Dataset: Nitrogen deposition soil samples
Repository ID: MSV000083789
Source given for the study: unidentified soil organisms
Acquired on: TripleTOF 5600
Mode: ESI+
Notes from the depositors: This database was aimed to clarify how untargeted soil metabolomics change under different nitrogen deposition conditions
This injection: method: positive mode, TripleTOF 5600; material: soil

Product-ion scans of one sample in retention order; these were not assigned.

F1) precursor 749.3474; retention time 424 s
69.0353; 53 / 119.0864; 7 / 155.0710; 100 / 173.0767; 16 / 241.1074; 67 / 259.1252; 7 / 327.1472; 7 / 345.1558; 28 / 367.2082; 12 / 413.1668; 16 / 413.1887; 21 / 431.1962; 38 / 517.2109; 14 / 585.2571; 15 / 740.8363; 5 / 749.3581; 88

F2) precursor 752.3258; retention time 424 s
69.0332; 47 / 89.0666; 10 / 133.0862; 27 / 155.0716; 84 / 203.1865; 15 / 221.1356; 23 / 229.1411; 32 / 245.2193; 24 / 280.2712; 35 / 296.2646; 31 / 318.2468; 37 / 367.1361; 60 / 455.2852; 100 / 625.2635; 52 / 696.2153; 41 / 735.4448; 21 / 735.4616; 56 / 735.4793; 14

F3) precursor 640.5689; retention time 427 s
141.1278; 14 / 254.1631; 9 / 261.2166; 12 / 279.2310; 31 / 280.2403; 14 / 280.2611; 100 / 281.2631; 36 / 296.2528; 44 / 297.2652; 30 / 298.2812; 22 / 318.2320; 37 / 320.2587; 27 / 325.2928; 52 / 343.2126; 8 / 343.3045; 11 / 343.3253; 56 / 344.2372; 8 / 346.2685; 8

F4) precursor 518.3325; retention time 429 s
71.0755; 6 / 86.0955; 10 / 124.9949; 24 / 166.0594; 6 / 184.0726; 100 / 211.1502; 10 / 223.1630; 21 / 257.1463; 8 / 319.2186; 13 / 455.1595; 20

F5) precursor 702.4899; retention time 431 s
247.1428; 8 / 326.2505; 8 / 346.2185; 6 / 360.2322; 17 / 385.3156; 6 / 394.3026; 6 / 414.2654; 5 / 473.2909; 12 / 493.3681; 7 / 544.3735; 7 / 572.3618; 10 / 572.3973; 14 / 586.4094; 5 / 657.4735; 9 / 666.5730; 6 / 666.6103; 37 / 685.4611; 100 / 685.4937; 15

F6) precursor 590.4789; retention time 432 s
173.0828; 7 / 179.1480; 5 / 233.2243; 6 / 243.2123; 6 / 261.2123; 6 / 261.2194; 7 / 276.1936; 9 / 277.2065; 7 / 277.2206; 5 / 278.2478; 23 / 279.2305; 31 / 295.2272; 11 / 296.2594; 100 / 318.2407; 6 / 320.2570; 5 / 555.3934; 7 / 573.3010; 12 / 590.4703; 6

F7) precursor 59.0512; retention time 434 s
41.0431; 8 / 42.0125; 15 / 43.0204; 100 / 59.0477; 4

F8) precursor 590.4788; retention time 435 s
109.0965; 9 / 123.1234; 7 / 127.1108; 9 / 169.1322; 8 / 201.1080; 6 / 261.2191; 13 / 279.2308; 38 / 293.2146; 25 / 295.2225; 11 / 296.2572; 100 / 319.2266; 11 / 320.2547; 48 / 373.1913; 8 / 573.2766; 29 / 573.3024; 5 / 573.3154; 15

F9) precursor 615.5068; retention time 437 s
318.2405; 100 / 319.2416; 12 / 320.2508; 16

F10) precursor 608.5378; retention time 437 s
233.2259; 7 / 243.2082; 5 / 261.2284; 6 / 279.2310; 19 / 296.2599; 100

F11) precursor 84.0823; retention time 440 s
41.0419; 19 / 42.0374; 100 / 43.0578; 14 / 73.9328; 4

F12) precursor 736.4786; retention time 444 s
111.0797; 5 / 128.1101; 15 / 135.1188; 8 / 151.0756; 5 / 184.1697; 9 / 214.1814; 6 / 233.0835; 25 / 245.2240; 10 / 263.2299; 23 / 263.2453; 16 / 280.2636; 74 / 281.2481; 42 / 298.2643; 41 / 298.2797; 75 / 320.2532; 43 / 383.1476; 83 / 439.2091; 100 / 736.4879; 67

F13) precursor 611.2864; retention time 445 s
281.2653; 7 / 282.2824; 6 / 296.2553; 6 / 297.2590; 4 / 297.2773; 6 / 298.2761; 4 / 305.2039; 9 / 306.2097; 100 / 314.2996; 4 / 355.0708; 14 / 356.0721; 23 / 416.0265; 5 / 465.2300; 5 / 538.2494; 6 / 567.2653; 8 / 567.3082; 12 / 611.2860; 90

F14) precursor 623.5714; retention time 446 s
95.0853; 22 / 97.1033; 12 / 125.1322; 10 / 149.1378; 12 / 161.1293; 8 / 179.1409; 10 / 184.1650; 17 / 200.1632; 9 / 245.2261; 27 / 263.2395; 7 / 273.2589; 7 / 280.2622; 59 / 280.2910; 7 / 281.2460; 10 / 291.2635; 36 / 298.2711; 72 / 308.2933; 100 / 318.2373; 45

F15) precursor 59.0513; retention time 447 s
42.0143; 18 / 43.0215; 100 / 59.0482; 7

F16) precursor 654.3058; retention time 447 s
107.0482; 42 / 145.0653; 49 / 163.0791; 92 / 175.1509; 27 / 189.0929; 99 / 263.2397; 100 / 267.1037; 34

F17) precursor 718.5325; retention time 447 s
89.0614; 16 / 105.0686; 6 / 133.0876; 9 / 177.1119; 13 / 305.1926; 4 / 353.2195; 21 / 384.3139; 4 / 384.3298; 25 / 384.3440; 7 / 401.3375; 6 / 401.3592; 21 / 423.2677; 7 / 665.5907; 57 / 665.6088; 17 / 683.4813; 12 / 701.4965; 30 / 701.6151; 27 / 718.5256; 100

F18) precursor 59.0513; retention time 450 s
42.0139; 14 / 43.0209; 100 / 44.0258; 7 / 59.0510; 6

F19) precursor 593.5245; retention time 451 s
83.0895; 4 / 189.1605; 7 / 233.2242; 20 / 243.2149; 6 / 245.2322; 10 / 261.2188; 13 / 263.2380; 23 / 279.2369; 30 / 280.2615; 10 / 281.2539; 9 / 296.2581; 100 / 297.2563; 13 / 298.2748; 56 / 299.2773; 4

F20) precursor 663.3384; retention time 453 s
147.0427; 100 / 308.2785; 10 / 320.2516; 10 / 321.2647; 13 / 366.2411; 31 / 639.3792; 14 / 639.4274; 23 / 645.3574; 5 / 663.3337; 65

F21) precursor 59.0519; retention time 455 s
41.0403; 5 / 42.0121; 6 / 42.8964; 6 / 43.0204; 100 / 44.0277; 5

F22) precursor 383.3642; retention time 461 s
55.0582; 10 / 60.0826; 48 / 67.0571; 20 / 71.0896; 8 / 80.0526; 9 / 81.0708; 15 / 89.0652; 6 / 95.0840; 16 / 109.1047; 19 / 123.1195; 22 / 145.0942; 16 / 161.0917; 8 / 214.1019; 29 / 307.2590; 80 / 319.1902; 12 / 319.2054; 38 / 324.2851; 100 / 341.2472; 42

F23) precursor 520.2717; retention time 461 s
86.0993; 11 / 105.0714; 17 / 119.0846; 11 / 124.9989; 8 / 184.0711; 100 / 249.1092; 16 / 369.1731; 5 / 420.2778; 5 / 503.2617; 10 / 507.3129; 8

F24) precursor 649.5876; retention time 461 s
279.2740; 9 / 307.2643; 41 / 308.2625; 5 / 308.2887; 5 / 324.2899; 100 / 325.2887; 12 / 326.3072; 5

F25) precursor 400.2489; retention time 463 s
73.0290; 4 / 105.0684; 3 / 109.1001; 5 / 120.0442; 9 / 132.0474; 4 / 146.0962; 4 / 148.0386; 8 / 152.0683; 9 / 174.0929; 9 / 180.0566; 6 / 187.0606; 4 / 208.0581; 19 / 258.1200; 4 / 290.1315; 5 / 312.2336; 49 / 340.2201; 19 / 347.2944; 4 / 400.2459; 100

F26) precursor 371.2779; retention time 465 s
57.0711; 1 / 67.0565; 1 / 73.0473; 14 / 74.1009; 2 / 81.0737; 2 / 91.0561; 3 / 93.0719; 3 / 97.0651; 2 / 101.0622; 2 / 222.9353; 4 / 250.9604; 2 / 266.9977; 27 / 267.0161; 4 / 281.0522; 4 / 308.2921; 4 / 335.3059; 4 / 355.0709; 18 / 371.2773; 100

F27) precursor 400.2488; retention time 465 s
91.0582; 2 / 120.0406; 4 / 137.1323; 2 / 148.0412; 6 / 152.0730; 6 / 180.0655; 15 / 188.1049; 5 / 208.0606; 15 / 246.1134; 2 / 297.2222; 3 / 312.2306; 48 / 400.2493; 100

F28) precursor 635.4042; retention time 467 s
109.1016; 11 / 135.1205; 4 / 307.2551; 19 / 310.2457; 6 / 324.3022; 26 / 327.2557; 7 / 437.3493; 23 / 618.4565; 9 / 635.4041; 100

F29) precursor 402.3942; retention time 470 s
70.0670; 3 / 88.0751; 9 / 102.0893; 4 / 121.1046; 2 / 340.3530; 41 / 349.3073; 3 / 358.3613; 4 / 384.3542; 2 / 384.3916; 7 / 402.3913; 100

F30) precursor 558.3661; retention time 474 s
80.0540; 29 / 91.0557; 21 / 185.1330; 15 / 213.1593; 63 / 227.1230; 65 / 287.2423; 36 / 379.2928; 94 / 540.4327; 100

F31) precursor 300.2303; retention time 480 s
89.0570; 12 / 89.0625; 50 / 95.0873; 52 / 101.0598; 27 / 107.0807; 27 / 228.2272; 20 / 228.2400; 100 / 282.2839; 67 / 283.1762; 67

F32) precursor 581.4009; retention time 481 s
67.0562; 20 / 109.0994; 100 / 119.0854; 85 / 123.1159; 40 / 135.0807; 28 / 149.0926; 59 / 157.1000; 30 / 165.1263; 46 / 223.1443; 54 / 229.2312; 36 / 245.2052; 38 / 247.1499; 57 / 251.1786; 19 / 265.2043; 39 / 284.3224; 81 / 337.2777; 88 / 399.3246; 24 / 411.2627; 49

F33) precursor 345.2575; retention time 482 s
57.0724; 54 / 81.0689; 7 / 100.0763; 30 / 111.0510; 9 / 156.1396; 100 / 301.1556; 11

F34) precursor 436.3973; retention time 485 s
60.0874; 100 / 87.0434; 11 / 107.0482; 49 / 178.0585; 16 / 377.3280; 46 / 436.3915; 49

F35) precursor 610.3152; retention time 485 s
73.0477; 19 / 80.0498; 58 / 119.0839; 56 / 133.0639; 9 / 145.1027; 10 / 221.0857; 24 / 263.1276; 15 / 267.0034; 16 / 281.0526; 70 / 333.2583; 26 / 355.0719; 100 / 356.0657; 8 / 397.2015; 12 / 400.9831; 26 / 415.0284; 27 / 531.2693; 39 / 531.2830; 12 / 575.3934; 14

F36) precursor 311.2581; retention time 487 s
43.0568; 19 / 55.0189; 20 / 55.0564; 20 / 67.0550; 58 / 69.0705; 21 / 79.0561; 19 / 81.0709; 100 / 91.0553; 20 / 93.0701; 29 / 95.0857; 86 / 107.0846; 23 / 109.1022; 50 / 121.1020; 32 / 123.1166; 23 / 125.0968; 20 / 251.2367; 20 / 261.2237; 17 / 279.2342; 44

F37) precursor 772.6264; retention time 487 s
353.3031; 5 / 409.3331; 25 / 427.3390; 17 / 483.3594; 6 / 501.3766; 100 / 519.3921; 6

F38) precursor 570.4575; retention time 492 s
45.0356; 8 / 87.0460; 3 / 89.0613; 45 / 133.0853; 29 / 177.1104; 19 / 239.1385; 4 / 242.2486; 4 / 283.1658; 5 / 327.1977; 9 / 371.2261; 77 / 553.4232; 7 / 553.4458; 5 / 570.4504; 100

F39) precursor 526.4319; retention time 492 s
45.0380; 12 / 89.0608; 58 / 131.0732; 5 / 133.0856; 51 / 177.1116; 17 / 221.1397; 8 / 327.2003; 100 / 473.2754; 6 / 473.3046; 4 / 509.3930; 15 / 509.4150; 5

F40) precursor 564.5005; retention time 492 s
80.0547; 5 / 109.1033; 5 / 125.0920; 13 / 135.1216; 7 / 141.1249; 9 / 163.1474; 10 / 183.1416; 30 / 195.1360; 4 / 201.1642; 4 / 219.2129; 4 / 251.2439; 7 / 261.2214; 5 / 279.2358; 55 / 311.2582; 100

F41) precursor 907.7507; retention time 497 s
302.2471; 32 / 303.2280; 12 / 348.2390; 45 / 349.2440; 43 / 627.5014; 27 / 628.4268; 8 / 628.4999; 100

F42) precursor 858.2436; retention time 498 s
299.2343; 100 / 299.7383; 52 / 302.2468; 9 / 438.8631; 56 / 438.8850; 5 / 439.3616; 68 / 439.3930; 5 / 439.8661; 22 / 543.3538; 6 / 561.3752; 6 / 578.4763; 29 / 578.9840; 72 / 579.3583; 6 / 579.4678; 19 / 718.6145; 15

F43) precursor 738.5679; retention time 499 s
191.1074; 5 / 315.2316; 100 / 333.2425; 12 / 441.3390; 5 / 459.3117; 33

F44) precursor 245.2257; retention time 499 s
67.0555; 24 / 77.0400; 19 / 79.0548; 40 / 81.0704; 35 / 91.0545; 100 / 93.0698; 51 / 95.0869; 30 / 105.0704; 48 / 107.0850; 15 / 117.0696; 17 / 119.0851; 38 / 121.1014; 18 / 133.1003; 43 / 147.1136; 29 / 149.1349; 20 / 161.1304; 22 / 163.1477; 24 / 175.1471; 23

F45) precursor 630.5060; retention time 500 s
302.2467; 39 / 302.2675; 5 / 351.2506; 100 / 351.2912; 7 / 577.4590; 7 / 613.4567; 9

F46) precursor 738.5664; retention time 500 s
191.1073; 5 / 315.2317; 100 / 333.2412; 14 / 441.3315; 4 / 459.3074; 30

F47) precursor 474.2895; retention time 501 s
116.9661; 25 / 134.9780; 5 / 194.1203; 6 / 195.0363; 100 / 236.1527; 36 / 393.2960; 8 / 456.3365; 6 / 456.3613; 21 / 456.3893; 21

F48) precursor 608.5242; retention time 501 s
81.0712; 9 / 109.1001; 15 / 121.1006; 12 / 149.1296; 6 / 181.1564; 5 / 184.0757; 14 / 189.1617; 7 / 245.2254; 25 / 263.2307; 17 / 280.2594; 22 / 280.2742; 10 / 302.2212; 14 / 302.2463; 100 / 311.2534; 6 / 329.2547; 10 / 608.5255; 13

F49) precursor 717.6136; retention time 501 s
105.0716; 6 / 299.2383; 38 / 382.2984; 9 / 382.3119; 12 / 384.3229; 52 / 399.3400; 6 / 401.3522; 31 / 438.8646; 30 / 663.5770; 65 / 663.6046; 24 / 665.5867; 32 / 681.5752; 88 / 681.6023; 100 / 699.5957; 46 / 699.6415; 12 / 700.4861; 12 / 717.6086; 25

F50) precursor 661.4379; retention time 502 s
170.0160; 10 / 184.0266; 9 / 198.0422; 19 / 212.0639; 12 / 229.0897; 11 / 238.0720; 8 / 240.0845; 5 / 280.1191; 5 / 294.1288; 5 / 332.1526; 8 / 334.1674; 34 / 335.1820; 6 / 336.1816; 100 / 381.2877; 6 / 382.1956; 6 / 608.5082; 8 / 615.4370; 15 / 661.4388; 49

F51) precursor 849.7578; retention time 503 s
81.0718; 4 / 246.2206; 6 / 264.2530; 10 / 291.2494; 22 / 291.7497; 6 / 430.8794; 37 / 431.3745; 11 / 570.4986; 100 / 571.0025; 41 / 814.6411; 4 / 831.6070; 6

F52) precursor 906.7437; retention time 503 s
291.2523; 6 / 302.2323; 14 / 348.2377; 78 / 430.8750; 5 / 570.4946; 6 / 627.4855; 100 / 906.7422; 13

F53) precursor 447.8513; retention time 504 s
81.0663; 4 / 96.0996; 7 / 108.0929; 10 / 121.0612; 5 / 135.1167; 6 / 155.9999; 21 / 156.1371; 9 / 170.0135; 20 / 198.0424; 10 / 240.0920; 18 / 268.1243; 39 / 279.2580; 16 / 307.7176; 8 / 337.1908; 100 / 337.2071; 24

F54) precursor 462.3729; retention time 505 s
83.0865; 6 / 181.0909; 6 / 209.1562; 7 / 241.2205; 12 / 307.2996; 8 / 353.2998; 14 / 409.3336; 37 / 427.3410; 100 / 445.3603; 13

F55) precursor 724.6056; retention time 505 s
109.1003; 3 / 183.1217; 3 / 245.2318; 7 / 263.2275; 3 / 317.2766; 3 / 335.2898; 3 / 353.3029; 3 / 409.3109; 3 / 409.3362; 14 / 427.3055; 3 / 427.3410; 65 / 445.2828; 8 / 445.3790; 4 / 446.3251; 3 / 689.4925; 16 / 707.4736; 5 / 707.5412; 3 / 724.5991; 100

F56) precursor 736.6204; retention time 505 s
179.1821; 11 / 191.1786; 9 / 203.1779; 13 / 245.2257; 26 / 263.2384; 42 / 280.2626; 100 / 393.3629; 21 / 411.1972; 20 / 411.3575; 12 / 421.3042; 13 / 439.3301; 17 / 439.3573; 19 / 439.3815; 12 / 457.3175; 20 / 457.3562; 17 / 701.4642; 10 / 724.5809; 10 / 736.6128; 8

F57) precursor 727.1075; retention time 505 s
242.1746; 8 / 246.2391; 9 / 279.2563; 9 / 281.2625; 12 / 302.2462; 15 / 336.1861; 19 / 337.1903; 100 / 347.2172; 8 / 412.3747; 7 / 413.2787; 7 / 429.3326; 28 / 447.8384; 7 / 447.8532; 13 / 447.8809; 12 / 448.3272; 11 / 448.3490; 20 / 587.4733; 30 / 587.9904; 19

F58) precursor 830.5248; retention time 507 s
250.0701; 6 / 267.0949; 3 / 378.1694; 4 / 463.2570; 3 / 491.2534; 8 / 529.2988; 4 / 533.3212; 3 / 547.3066; 10 / 547.3263; 3 / 632.3988; 9 / 660.3939; 59 / 717.4274; 3 / 717.4514; 3 / 812.5289; 4 / 830.5191; 100

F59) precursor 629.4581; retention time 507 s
75.0409; 5 / 85.0650; 5 / 89.0611; 15 / 109.1048; 17 / 119.0886; 6 / 123.1165; 24 / 133.0934; 46 / 157.0978; 13 / 161.1305; 20 / 189.1618; 22 / 199.1431; 23 / 303.2379; 42 / 304.2277; 46 / 304.2512; 47 / 350.2315; 40 / 350.2506; 100 / 350.2929; 75

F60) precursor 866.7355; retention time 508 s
207.1010; 7 / 263.1590; 6 / 280.2635; 13 / 307.7203; 7 / 327.2856; 8 / 336.1789; 12 / 337.1896; 100 / 427.3499; 8 / 446.8500; 8 / 447.3497; 14 / 447.8484; 44 / 448.3508; 11 / 551.3083; 6 / 586.9863; 9 / 587.3966; 12 / 587.4758; 80 / 587.9817; 10 / 727.6262; 9

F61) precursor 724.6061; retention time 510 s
263.2362; 5 / 280.2643; 10 / 353.3047; 10 / 409.3288; 48 / 427.3419; 100 / 724.6027; 16

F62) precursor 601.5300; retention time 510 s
69.0740; 6 / 109.1023; 5 / 179.1412; 4 / 280.2607; 8 / 305.2476; 100 / 305.2743; 5 / 321.2307; 15 / 322.2737; 92 / 395.3791; 5 / 583.4536; 9

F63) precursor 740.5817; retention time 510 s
149.1366; 13 / 263.2353; 19 / 280.2598; 18 / 317.2461; 100 / 335.2647; 15 / 425.2975; 15 / 425.3701; 19 / 443.3504; 43 / 443.3951; 10 / 461.2964; 19 / 461.3223; 18 / 461.3509; 32 / 687.4719; 18 / 705.5009; 31 / 705.5327; 19 / 723.4658; 17 / 723.5503; 9 / 740.5787; 63

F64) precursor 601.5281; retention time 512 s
121.1013; 5 / 161.1317; 8 / 179.1462; 4 / 221.1606; 11 / 235.1559; 15 / 263.2381; 5 / 305.2484; 94 / 321.2614; 26 / 322.2742; 100

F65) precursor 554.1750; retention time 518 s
73.0479; 12 / 207.0333; 26 / 223.0626; 36 / 265.0222; 5 / 266.9980; 47 / 281.0503; 33 / 355.0704; 100 / 371.0996; 71

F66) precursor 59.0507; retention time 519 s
41.0417; 5 / 42.0135; 12 / 43.0215; 100 / 59.0503; 7

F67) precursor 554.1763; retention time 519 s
73.0484; 13 / 207.0312; 29 / 223.0629; 41 / 265.0135; 4 / 266.9983; 43 / 281.0506; 43 / 285.0103; 6 / 297.0788; 8 / 341.0191; 9 / 355.0697; 100 / 371.1012; 80

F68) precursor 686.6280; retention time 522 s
256.2625; 20 / 321.3129; 10 / 339.3219; 7 / 395.3580; 4 / 413.3601; 100 / 668.6197; 4

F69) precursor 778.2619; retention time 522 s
394.8757; 25 / 395.3759; 39 / 395.8763; 11 / 403.8797; 14 / 404.3816; 17 / 404.8848; 5 / 505.3532; 4 / 522.5021; 49 / 523.0049; 100 / 523.3457; 6 / 523.4188; 6 / 523.4990; 25 / 523.5204; 5

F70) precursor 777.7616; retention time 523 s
394.8759; 51 / 395.3624; 5 / 395.3769; 7 / 403.8810; 15 / 404.3844; 6 / 522.4713; 6 / 522.5017; 100 / 523.0071; 48 / 523.5094; 4

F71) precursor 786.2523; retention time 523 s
275.2347; 47 / 275.7394; 28 / 284.2426; 7 / 402.8600; 85 / 403.3658; 78 / 403.8727; 36 / 439.3591; 6 / 513.4020; 18 / 522.5019; 19 / 522.5330; 6 / 522.9981; 12 / 530.4857; 43 / 530.9982; 100 / 531.3528; 6 / 531.4914; 34 / 715.5616; 7 / 750.5620; 7 / 768.6144; 11

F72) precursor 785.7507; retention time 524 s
88.0764; 9 / 102.0919; 7 / 256.2625; 100 / 275.2363; 12 / 402.8640; 24 / 403.3619; 6 / 530.4902; 26 / 530.9941; 6

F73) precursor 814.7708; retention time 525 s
278.2465; 28 / 304.2592; 100 / 628.2695; 7 / 659.2701; 7

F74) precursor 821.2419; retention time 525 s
256.2615; 44 / 257.2663; 20 / 282.2781; 63 / 283.2836; 42 / 284.2847; 28 / 284.2995; 28 / 311.1573; 15 / 437.8579; 17 / 438.3590; 6 / 438.3738; 12 / 539.3597; 13 / 539.5532; 26 / 540.3607; 13 / 594.4751; 7 / 768.4554; 100
